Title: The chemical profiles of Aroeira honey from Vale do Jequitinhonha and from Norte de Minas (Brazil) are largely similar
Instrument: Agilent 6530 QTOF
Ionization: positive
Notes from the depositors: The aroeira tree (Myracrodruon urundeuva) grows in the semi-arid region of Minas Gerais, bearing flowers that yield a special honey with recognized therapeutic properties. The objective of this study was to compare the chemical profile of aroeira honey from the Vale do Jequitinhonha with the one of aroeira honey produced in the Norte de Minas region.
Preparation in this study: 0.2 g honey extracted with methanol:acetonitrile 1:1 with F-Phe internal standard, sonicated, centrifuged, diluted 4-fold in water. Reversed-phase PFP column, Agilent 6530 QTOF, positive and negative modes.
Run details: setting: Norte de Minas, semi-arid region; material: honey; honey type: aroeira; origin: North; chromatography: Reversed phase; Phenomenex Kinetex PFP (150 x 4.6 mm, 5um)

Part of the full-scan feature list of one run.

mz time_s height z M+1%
125.928 132 1.6e3 - -
297.242 132 1.0e3 - -
274.140 133 2.1e3 - -
122.097 133 1.9e3 - -
329.171 133 1.3e3 1 31
315.157 133 1.4e3 - -
196.876 134 1.7e3 - -
565.345 134 1.1e3 - -
293.182 134 1.1e3 - -
116.891 134 1.1e3 - -
331.136 134 1.0e3 - -
579.359 134 9.4e2 - -
320.868 134 1.5e3 - -
276.871 134 1.5e3 - -
258.899 134 1.4e3 - -
410.275 134 1.1e3 - -
280.819 135 2.6e3 - -
124.923 135 2.6e3 - -
266.843 135 2.4e3 - -
457.272 135 2.1e3 - -
336.844 135 2.0e3 - -
282.816 135 1.9e3 - -
431.240 135 1.9e3 - -
961.964 135 1.6e3 - -
426.821 135 1.2e3 - -
214.850 135 1.1e3 - -
326.816 135 1.4e3 - -
485.303 135 9.1e2 - -
409.272 136 3.0e3 - -
369.277 136 1.1e3 - -
309.165 136 1.1e3 - -
202.069 137 2.4e3 - -
345.145 137 1.3e3 - -
378.068 137 1.1e3 - -
356.086 138 3.4e3 - -
175.118 138 3.2e3 - -
140.957 138 1.9e3 - -
122.097 138 1.7e3 - -
161.061 138 1.1e3 - -
175.918 138 1.0e3 - -
288.109 138 3.2e3 - -
176.091 138 3.0e3 - -
274.141 138 1.2e3 - -
152.979 138 1.0e3 - -
224.113 139 3.4e3 - -
120.953 139 2.1e3 - -
266.124 139 1.9e3 - -
152.903 139 1.8e3 - -
236.111 139 1.4e3 - -
168.076 139 1.4e3 - -
393.297 139 1.1e3 - -
133.927 139 1.0e3 - -
131.930 139 2.3e3 - -
254.113 139 1.9e3 - -
294.117 139 1.5e3 - -
542.149 139 1.4e3 - -
386.165 139 1.4e3 - -
264.103 139 1.3e3 - -
486.183 139 1.3e3 - -
194.092 139 1.2e3 - -
193.930 139 1.2e3 - -
312.129 140 2.8e3 - -
138.964 140 2.4e3 - -
234.150 140 1.8e3 - -
189.160 140 1.6e3 - -
106.972 140 1.1e3 - -
329.174 140 9.0e2 - -
150.027 140 2.7e3 - -
290.122 140 2.3e3 - -
152.071 140 2.2e3 - -
141.002 140 1.9e3 - -
391.285 140 1.5e3 - -
112.955 140 1.5e3 - -
122.061 140 1.4e3 - -
170.085 140 1.3e3 - -
125.034 140 1.1e3 - -
257.133 140 1.1e3 - -
112.086 140 9.9e2 - -
526.173 141 1.5e3 - -
122.967 141 1.4e3 - -
110.009 141 1.3e3 - -
137.963 141 1.2e3 - -
452.113 141 1.2e3 - -
246.097 141 1.1e3 - -
114.063 141 1.0e3 - -
100.956 141 9.2e2 - -
279.160 141 9.1e2 - -
413.266 141 3.5e3 1 33
247.129 141 3.1e3 - -
231.097 141 2.7e3 - -
134.894 141 1.5e3 - -
218.103 141 1.5e3 - -
404.097 141 1.4e3 - -
297.136 141 1.3e3 - -
128.070 141 1.2e3 - -
445.796 141 9.8e2 - -
301.016 142 2.8e3 - -
169.008 142 2.8e3 - -
249.046 142 2.1e3 - -
280.996 142 2.0e3 - -
128.951 142 1.8e3 - -
241.944 142 1.7e3 - -
351.213 142 1.5e3 - -
113.964 142 1.4e3 - -
104.009 142 1.4e3 - -
109.945 142 1.2e3 - -
399.082 142 1.1e3 - -
111.056 142 2.5e3 - -
240.942 142 2.3e3 - -
415.054 142 2.3e3 - -
118.086 142 2.2e3 - -
124.086 142 2.1e3 - -
360.176 142 1.7e3 - -
272.121 142 1.6e3 - -
436.144 142 1.5e3 - -
150.112 142 1.1e3 - -
213.088 142 1.1e3 - -
279.040 143 2.9e3 - -
314.135 143 2.3e3 - -
508.163 143 1.8e3 - -
189.013 143 1.8e3 - -
368.154 143 1.7e3 - -
229.119 143 1.7e3 - -
388.121 143 1.4e3 - -
405.099 143 1.4e3 - -
239.015 143 1.1e3 - -
398.168 143 1.1e3 - -
220.111 143 3.6e3 - -
262.129 143 3.4e3 - -
340.112 143 3.4e3 - -
437.057 143 3.3e3 - -
278.123 143 3.2e3 - -
497.058 143 3.2e3 - -
332.967 143 3.1e3 - -
272.964 143 3.0e3 - -
348.129 143 2.9e3 - -
252.140 143 2.2e3 - -
277.050 143 1.8e3 - -
130.992 143 1.7e3 - -
597.110 143 1.6e3 - -
432.167 143 1.5e3 - -
254.995 143 1.5e3 - -
458.185 143 1.4e3 - -
470.186 143 1.1e3 - -
132.103 143 9.8e2 - -
405.051 144 3.7e3 - -
174.076 144 3.4e3 - -
220.084 144 3.1e3 - -
263.066 144 3.0e3 - -
290.126 144 2.8e3 - -
259.040 144 2.8e3 - -
126.948 144 2.6e3 - -
155.022 144 2.6e3 - -
481.202 144 2.3e3 - -
462.172 144 2.2e3 - -
199.019 144 2.1e3 - -
202.107 144 2.0e3 - -
140.986 144 1.9e3 - -
412.181 144 1.7e3 - -
481.080 144 1.7e3 - -
185.027 144 1.7e3 - -
112.039 144 1.6e3 - -
488.196 144 1.5e3 - -
110.013 144 1.4e3 - -
126.970 144 1.4e3 - -
212.926 144 1.4e3 - -
236.991 144 1.3e3 - -
173.027 144 1.2e3 - -
139.049 144 1.2e3 - -
285.007 144 1.1e3 - -
216.980 144 3.6e3 - -
229.029 144 3.4e3 - -
241.080 144 3.0e3 - -
220.081 144 2.9e3 - -
290.082 144 2.4e3 - -
397.074 144 2.3e3 - -
183.049 144 2.2e3 - -
198.969 144 2.1e3 - -
495.020 144 2.0e3 - -
172.061 144 1.9e3 - -
449.003 144 1.8e3 - -
172.975 144 1.8e3 - -
140.024 144 1.8e3 - -
167.027 144 1.8e3 - -
349.114 144 1.6e3 - -
387.038 144 1.4e3 - -
182.536 144 1.4e3 - -
101.008 144 1.3e3 - -
479.048 144 1.0e3 - -
168.072 144 9.0e2 - -
396.150 145 2.2e3 - -
202.071 145 2.2e3 - -
245.054 145 2.2e3 - -
265.085 145 2.0e3 - -
316.105 145 2.0e3 - -
433.022 145 1.9e3 - -
280.057 145 1.7e3 - -
821.159 145 1.6e3 - -
463.070 145 1.4e3 - -
308.171 145 1.2e3 - -
